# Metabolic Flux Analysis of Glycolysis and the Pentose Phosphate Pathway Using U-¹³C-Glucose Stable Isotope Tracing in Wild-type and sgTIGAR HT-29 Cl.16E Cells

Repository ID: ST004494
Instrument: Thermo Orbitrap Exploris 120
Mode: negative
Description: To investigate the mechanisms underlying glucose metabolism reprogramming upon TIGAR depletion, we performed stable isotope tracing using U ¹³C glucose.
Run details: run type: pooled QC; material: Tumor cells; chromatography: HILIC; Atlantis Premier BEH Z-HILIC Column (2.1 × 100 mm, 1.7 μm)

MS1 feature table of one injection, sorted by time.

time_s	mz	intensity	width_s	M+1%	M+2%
338	869.0447	1.2e5	2	-	-
338	373.0115	1.2e5	3	-	-
338	985.1110	1.2e6	2	27	-
338	133.0142	1.2e6	3	-	-
338	963.1284	6.6e5	2	27	-
338	828.0849	4.8e5	2	-	-
338	398.0218	4.5e5	3	9	-
338	173.0092	4.5e5	2	-	-
338	1007.0922	4.1e5	2	-	-
338	996.1022	3.9e5	2	-	-
338	138.9801	3.8e5	3	-	-
338	168.9813	3.7e5	2	-	-
338	775.0442	3.7e5	3	18	-
338	263.0050	3.0e5	3	-	-
338	682.0493	2.9e5	2	-	-
338	350.9998	2.8e5	3	-	-
338	87.0088	2.7e5	2	-	-
338	215.0674	2.6e5	3	-	-
338	543.0630	2.5e5	2	-	-
338	1029.0736	2.5e5	2	-	-
338	687.0320	2.4e5	3	-	-
338	75.0088	2.2e5	2	-	-
338	525.0238	2.2e5	2	-	-
338	709.0130	2.2e5	2	35	-
338	468.9983	2.0e5	2	-	-
338	850.0663	1.9e5	2	69	-
338	131.0350	1.8e5	3	-	-
338	371.0029	1.8e5	3	-	-
338	734.0545	1.6e5	3	-	-
338	756.0369	1.6e5	3	-	-
338	581.0353	1.5e5	3	-	-
338	753.0617	1.5e5	3	-	-
338	769.0353	1.5e5	2	-	-
338	817.0926	1.4e5	2	-	-
338	1018.0841	1.3e5	2	-	-
338	707.0376	1.3e5	2	-	-
338	1001.0860	1.3e5	2	-	-
338	395.0346	1.2e5	3	-	-
339	128.0353	7.2e5	3	5	-
339	156.0303	3.7e5	2	-	-
339	202.0262	1.7e5	57	-	-
339	791.0177	1.6e5	3	-	-
339	420.0036	1.5e5	3	-	-
339	91.0301	1.3e5	42	-	-
339	85.0295	3.1e5	5	-	-
339	243.0985	2.8e5	3	-	-
339	504.0767	2.2e5	2	-	-
339	536.9886	1.6e5	4	-	-
339	526.0587	1.4e5	2	-	-
339	168.0431	8.0e5	3	-	-
339	603.0178	2.8e5	4	19	-
339	305.0232	2.2e5	2	-	-
339	250.0462	1.8e5	2	-	-
339	103.0400	1.4e5	2	-	-
339	685.0205	1.3e5	4	-	-
340	229.0830	1.4e5	2	-	-
340	87.0087	3.5e5	1	-	-
340	433.0034	3.2e5	4	-	-
340	160.0252	2.9e5	1	-	-
340	647.1103	2.7e5	1	-	-
341	453.0178	6.3e5	2	-	-
341	226.9962	3.0e5	1	-	-
341	605.1932	2.6e5	2	-	-
341	273.0380	9.1e5	2	-	-
341	804.2167	8.4e5	3	-	-
341	202.9689	7.8e5	2	-	-
341	275.0173	6.9e5	9	-	-
341	300.9091	4.9e5	3	-	-
341	264.9520	4.5e5	8	-	-
341	654.7627	4.4e5	5	-	-
341	548.8140	2.3e5	7	-	-
342	296.8946	1.1e6	5	-	-
342	196.9507	9.7e5	4	-	-
342	202.9324	7.2e5	4	-	-
342	586.8540	5.9e5	4	-	-
342	330.8794	5.3e5	5	-	-
342	652.7556	4.9e5	3	-	-
342	510.8592	4.9e5	5	-	-
342	420.8680	3.3e5	4	-	-
342	684.8295	3.2e5	3	-	-
342	290.9676	3.0e5	6	-	-
342	606.9696	2.9e5	2	-	-
342	488.8769	9.8e5	4	-	-
342	534.8045	9.0e5	4	-	-
342	160.9295	5.5e5	2	-	-
342	338.9887	3.9e5	6	-	-
342	450.8381	2.8e5	7	-	-
342	554.7792	2.8e5	3	-	-
342	570.7960	2.6e5	7	-	-
342	308.9781	2.2e5	5	-	-
343	80.9633	8.9e5	4	-	-
343	412.8681	8.6e5	4	-	-
343	232.9023	5.5e5	5	-	-
343	298.8585	5.3e5	5	-	-
343	556.7863	5.1e5	4	-	-
343	676.7450	3.2e5	6	-	-
343	352.8607	3.0e5	3	-	-
343	300.8659	2.8e5	7	-	-
343	804.7902	2.2e5	4	-	-
343	397.8896	4.6e5	4	-	-
343	388.9444	4.3e5	6	-	-
343	174.9469	8.9e5	6	-	-
343	318.9197	5.2e5	3	-	-
343	144.0316	4.4e5	3	-	-
343	145.0268	4.3e5	3	-	-
343	203.0740	4.3e5	5	-	-
343	177.9402	4.0e5	4	-	-
343	121.0155	2.8e5	3	-	-
343	774.7217	2.2e5	5	-	-
344	194.9004	1.2e6	7	-	-
344	254.9133	1.1e6	4	-	-
344	84.9906	7.6e5	4	-	-
344	176.9439	7.6e5	4	-	-
344	318.8766	7.3e5	8	-	-
344	260.9390	7.1e5	4	-	-
344	728.7939	5.5e5	4	-	-
344	610.7997	5.5e5	4	-	-
344	96.0204	4.2e5	3	-	-
344	706.8125	4.1e5	4	-	-
344	80.0016	3.7e5	3	-	-
344	474.8123	3.3e5	4	-	-
344	608.8361	3.2e5	5	-	-
344	356.8616	2.7e5	4	-	-
344	133.0267	2.3e5	3	-	-
344	458.8094	2.1e5	4	-	-
344	135.0425	4.5e5	4	-	-
344	826.7704	3.3e5	5	-	-
344	178.9726	3.1e5	8	-	-
344	160.0377	3.1e5	3	-	-
344	188.9532	2.6e5	5	-	-
345	229.0118	1.2e6	4	-	-
345	535.0370	9.6e5	3	-	-
345	630.8180	7.6e5	6	-	-
345	178.9600	1.9e5	6	-	-
345	216.9352	1.7e5	3	-	-
345	152.9862	5.8e5	3	-	-
345	668.7733	2.1e5	4	-	-
345	322.0445	7.8e5	3	-	-
345	78.9630	3.6e5	5	-	-
345	509.9881	2.7e5	2	-	-
345	258.9263	1.8e5	2	-	-
345	946.7268	1.6e5	2	-	-
345	80.9651	1.4e5	8	-	-
346	166.9750	7.2e5	4	-	-
346	733.0984	5.3e5	2	-	-
346	711.1163	4.3e5	2	-	-
346	831.0749	3.1e5	2	-	-
346	929.0506	2.3e5	2	-	-
346	486.0414	1.7e5	2	-	-
346	752.7412	1.4e5	3	-	-
346	652.7991	6.4e5	4	-	-
346	750.7758	3.9e5	7	-	-
346	772.7577	3.6e5	3	-	-
346	370.0545	2.9e5	3	-	-
346	180.8827	2.5e5	5	-	-
346	78.9633	2.2e5	3	-	-
346	870.7334	2.0e5	4	-	-
346	581.8275	1.5e5	2	-	-
347	179.8844	1.2e6	4	-	-
347	554.8232	7.3e5	8	-	-
347	456.8461	7.1e5	6	-	-
347	176.8899	5.1e5	4	-	-
347	265.1478	4.7e5	5	-	-
347	296.9823	4.6e5	4	-	-
347	576.8048	3.6e5	2	-	-
347	674.7811	3.0e5	4	-	-
347	189.0039	1.6e5	4	-	-
347	794.7397	1.5e5	3	-	-
347	472.8194	1.5e5	2	-	-
347	530.1728	1.3e5	2	-	-
347	198.8931	6.1e5	7	-	-
347	296.8201	4.3e5	2	-	-
347	116.0717	2.3e5	33	-	-
347	328.9369	1.7e5	2	-	-
347	98.9558	1.5e5	4	-	-
347	163.0249	1.3e5	8	-	-
348	706.9886	8.2e5	2	-	-
348	804.9644	6.4e5	2	-	-
348	782.9829	6.2e5	2	-	-
348	145.0268	2.8e5	4	-	-
348	700.9808	2.1e5	2	-	-
348	174.9884	2.0e5	8	-	-
348	259.0135	1.4e5	4	-	-
348	98.9490	1.4e5	6	-	-
348	270.0030	1.3e5	4	-	-
348	664.9739	7.9e5	2	-	-
348	545.9819	6.9e5	2	-	-
348	323.0285	6.4e5	3	-	-
348	563.0324	5.1e5	2	-	-
348	427.9639	4.0e5	2	-	-
348	141.2636	3.5e5	2	-	-
348	643.9561	2.5e5	2	-	-
348	216.9845	1.5e5	5	-	-
348	91.0301	1.3e5	11	-	-
349	798.0648	1.1e6	2	20	-
349	535.0364	5.6e5	2	-	-
349	84.9907	5.4e5	6	-	-
349	448.0041	4.2e5	3	-	-
349	130.0873	4.0e5	39	-	-
349	96.0203	3.1e5	4	-	-
349	135.0424	2.6e5	4	-	-
349	160.0376	2.6e5	3	-	-
349	288.9789	2.0e5	4	-	-
349	133.0268	1.8e5	5	-	-
349	150.9707	7.2e5	3	-	-
349	659.0401	5.5e5	2	21	-
349	637.0575	5.3e5	3	18	-
349	508.0128	3.8e5	3	24	-
349	639.0003	3.5e5	2	-	-
349	850.0345	3.4e5	3	-	-
349	405.9820	2.6e5	3	-	-
349	948.0104	1.5e5	3	-	-
349	112.0516	9.3e5	2	-	-
349	377.0336	5.7e5	3	-	-
349	87.0087	3.1e5	5	-	-
349	271.9842	2.7e5	2	-	-
349	848.0934	2.5e5	2	-	-
349	614.0894	2.3e5	2	-	-
349	70.2338	1.7e5	2	-	-
350	654.0817	1.2e6	3	16	-
350	501.0302	1.1e6	2	-	-
350	865.1172	1.1e6	2	26	-
350	308.0053	9.7e5	3	-	-
350	443.0463	9.3e5	3	11	-
350	195.9921	8.1e5	5	-	-
350	730.0763	7.4e5	3	20	-
350	311.9767	6.8e5	3	-	-
350	941.1116	5.0e5	2	-	-
350	963.0941	4.9e5	2	-	-
350	523.0123	3.3e5	2	-	-
350	566.1236	3.0e5	4	-	-
350	387.9716	2.9e5	2	-	-
350	200.9470	2.7e5	2	-	-
350	78.9620	2.7e5	2	-	-
350	403.0535	2.6e5	2	-	-
350	119.0238	2.0e5	6	-	-
350	250.9759	2.0e5	4	-	-
350	161.0217	1.9e5	6	-	-
350	102.9703	1.8e5	2	-	-
350	158.9391	1.8e5	3	-	-
350	216.0817	1.6e5	5	-	-
350	892.1235	1.3e5	2	-	-
350	161.0456	1.2e5	23	-	-
350	752.0585	7.1e5	3	18	-
350	755.0744	5.2e5	3	34	-
350	470.0578	3.5e5	2	-	-
350	985.0751	2.9e5	2	-	-
350	409.9537	2.8e5	3	-	-
350	887.0993	2.6e5	2	-	-
350	309.9537	1.5e5	3	-	-
350	278.8842	1.3e5	3	-	-
351	541.0237	7.0e5	3	-	-
351	329.9872	6.8e5	4	-	-
351	89.0244	6.3e5	12	-	-
351	356.9995	3.3e5	2	-	-
351	774.0407	3.3e5	3	-	-
351	563.0054	3.3e5	2	-	-
351	676.0636	2.5e5	2	-	-
351	872.0170	2.4e5	3	-	-
351	165.0404	2.3e5	5	-	-
351	322.0444	2.2e5	3	-	-
351	244.9971	1.3e5	2	-	-
351	112.0516	1.0e6	2	-	-
351	358.9476	8.3e5	2	-	-
351	424.0489	6.0e5	3	16	-
351	351.9691	4.4e5	3	-	-
351	497.1016	3.8e5	2	-	-
351	660.9819	3.4e5	3	-	-
351	758.9586	2.0e5	3	-	-
351	893.9986	1.2e5	3	-	-
352	270.0289	1.2e6	2	-	-
352	318.8767	5.7e5	5	-	-
352	547.9237	2.5e5	2	-	-
352	240.0183	2.4e5	2	-	-
352	667.8814	2.3e5	2	-	-
352	449.9470	1.9e5	2	-	-
352	569.9055	1.7e5	2	-	-
352	645.8997	1.6e5	1	-	-
352	471.9287	1.5e5	2	-	-
352	433.9726	1.2e5	2	-	-
352	219.0622	7.2e5	2	9	-
352	87.0087	4.7e5	5	-	-
352	88.9880	2.1e5	11	-	-
352	438.8358	1.7e5	3	-	-
352	274.8721	1.7e5	3	-	-
352	787.8402	1.4e5	2	-	-
352	689.8644	1.2e5	2	-	-
352	130.9986	1.2e5	9	-	-
353	216.9284	4.3e5	7	-	-
353	233.0778	2.4e5	3	-	-
353	314.9053	1.6e5	5	-	-
353	260.0887	1.6e5	2	-	-
353	132.0302	1.2e5	5	-	-
353	256.0132	9.3e5	3	6	-
353	336.8874	4.3e5	5	-	-
353	576.8057	3.1e5	4	-	-
353	489.0731	2.6e5	2	-	-
353	238.9103	2.3e5	7	-	-
353	554.8244	1.9e5	3	-	-
353	434.8652	1.7e5	4	-	-
353	445.0532	1.5e5	3	-	-
353	380.8511	1.4e5	6	-	-
353	203.0673	4.2e5	2	18	-
353	456.8468	4.0e5	6	-	-
353	340.8586	1.6e5	7	-	-
353	136.8916	1.3e5	8	-	-
353	181.9472	1.2e5	7	-	-
354	165.0193	3.5e5	4	17	-
354	149.0091	3.2e5	4	-	-
354	260.8923	3.0e5	7	-	-
354	272.8832	2.7e5	4	-	-
354	478.8293	1.7e5	6	-	-
354	154.9656	4.3e5	5	-	-
354	121.0295	3.1e5	4	-	-
354	195.9058	2.4e5	5	-	-
354	598.7877	1.4e5	6	-	-
354	500.8110	1.4e5	6	-	-
355	378.9812	3.1e5	3	-	-
355	72.9931	2.2e5	10	-	-
355	358.8692	1.8e5	7	-	-
355	498.9404	1.7e5	3	-	-
355	199.0013	1.3e5	3	-	-
355	618.8991	1.3e5	3	-	-
356	282.9577	4.7e5	7	-	-
356	365.5199	2.2e5	3	-	-
356	424.8986	1.4e5	6	-	-
356	732.0473	1.3e5	3	-	-
356	289.0330	9.6e5	3	8	-
357	86.0328	4.0e5	3	13	-
357	605.1935	2.1e5	4	28	-
357	93.0206	6.5e5	4	-	-
357	342.8953	2.3e5	6	-	-
357	144.0315	1.4e5	3	-	-
357	161.0218	1.3e5	4	-	-
357	118.0159	1.2e5	3	-	-
357	362.0506	5.2e5	3	12	-
357	134.8946	3.5e5	8	-	-
357	319.0435	3.2e5	3	-	-
357	146.9660	3.2e5	5	-	-
357	364.9607	2.4e5	7	-	-
357	145.0268	2.3e5	3	-	-
357	200.9546	2.3e5	8	-	-
357	96.0203	2.1e5	3	-	-
357	135.0424	2.0e5	3	-	-
357	80.0016	1.9e5	3	-	-
357	160.0377	1.7e5	4	-	-
357	446.9644	1.2e5	5	-	-
358	71.0139	9.5e5	2	-	-
358	138.9707	2.7e5	3	-	-
358	94.9807	2.0e5	4	-	-
358	336.0508	1.7e5	2	-	-
359	74.0247	7.7e5	1	-	-
359	178.9727	3.3e5	16	-	-
359	583.0604	2.9e5	3	-	-
359	605.0426	1.6e5	2	-	-
359	280.9210	1.4e5	2	-	-
359	239.0165	6.1e5	5	-	-
359	120.0125	3.6e5	5	-	-
359	241.0595	3.1e5	3	-	-
359	750.1525	3.0e5	8	-	-
359	387.1174	2.6e5	3	-	-
359	146.0459	2.5e5	8	-	-
359	766.1259	2.2e5	7	-	-
360	73.0406	4.8e5	2	-	-
360	744.1447	1.9e5	6	-	-
360	440.1323	1.8e5	3	-	-
360	927.2104	1.7e5	4	-	-
360	933.2172	1.6e5	6	-	-
360	527.1133	1.2e5	3	-	-
360	646.1675	8.3e5	5	17	6
360	171.0411	8.2e5	3	-	-
360	829.2337	4.9e5	5	30	-
360	153.0306	3.7e5	3	-	-
360	851.2149	3.0e5	5	27	-
360	974.3428	2.5e5	4	28	-
360	351.1046	2.2e5	3	-	-
360	453.0757	2.2e5	3	-	-
360	219.5625	2.2e5	3	-	-
360	190.0490	2.1e5	2	-	-
360	1012.2989	2.1e5	4	43	-
360	769.1264	2.0e5	3	-	-
360	165.0405	1.8e5	10	-	-
360	114.0197	1.8e5	4	-	-
360	463.1016	1.5e5	5	-	-
360	791.1079	1.5e5	4	-	-
360	484.9856	1.5e5	3	-	-
360	127.0513	1.4e5	2	-	-
361	791.2779	9.6e5	4	25	8
361	89.0244	9.1e5	8	5	-
361	128.0353	8.3e5	3	6	-
361	813.2598	6.8e5	5	26	-
361	159.0775	4.5e5	3	-	-
361	209.0302	3.0e5	6	-	-
361	112.9856	2.8e5	33	-	-
361	548.1908	2.1e5	4	-	-
361	424.9770	2.0e5	4	-	-
361	949.1912	1.6e5	6	-	-
361	914.3219	1.3e5	3	-	-
361	203.0869	8.9e5	5	-	-
361	280.0356	8.0e5	6	6	-
